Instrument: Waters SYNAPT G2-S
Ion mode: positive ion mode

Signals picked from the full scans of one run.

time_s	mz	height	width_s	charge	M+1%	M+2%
10	1130.301	6.8e2	1	-	-	-
10	487.500	4.5e2	2	-	-	-
10	393.042	4.9e2	6	-	-	-
10	1131.286	7.3e2	18	1	68	-
10	877.253	4.9e2	3	-	-	-
10	983.237	4.5e2	2	-	-	-
11	836.219	6.6e2	8	-	-	-
11	285.328	4.3e2	8	-	-	-
11	503.094	4.5e2	13	-	-	-
11	236.991	7.6e2	2	-	-	-
11	191.070	5.9e2	11	-	-	-
11	835.237	3.6e2	9	-	-	-
12	762.199	7.8e2	9	-	-	-
12	521.975	5.0e2	7	-	-	-
12	1171.327	6.6e2	8	1	52	68
18	415.030	5.3e2	8	-	-	-
18	103.019	4.1e2	10	-	-	-
18	985.253	3.7e2	18	-	-	-
18	501.046	4.9e2	7	-	-	-
18	1169.329	4.6e2	6	-	-	-
19	1130.279	7.3e2	8	-	-	-
19	1169.304	8.5e2	8	-	-	-
19	836.219	8.2e2	2	-	-	-
19	909.243	8.7e2	3	-	-	-
19	230.245	5.9e2	2	-	-	-
19	802.227	5.6e2	6	-	-	-
20	523.972	3.8e2	2	-	-	-
21	230.242	4.1e2	6	-	-	-
21	1021.296	6.3e2	1	-	-	-
21	501.042	6.9e2	10	-	-	-
21	625.978	4.2e2	2	-	-	-
21	1099.303	4.2e2	16	-	-	-
21	448.042	5.4e2	16	-	-	-
21	336.095	5.0e2	1	-	-	-
21	1096.282	4.5e2	3	-	-	-
21	751.214	4.4e2	9	-	-	-
21	71.048	3.9e2	11	-	-	-
21	1026.280	3.7e2	7	-	-	-
21	542.902	3.7e2	3	-	-	-
22	951.258	5.9e2	7	-	-	-
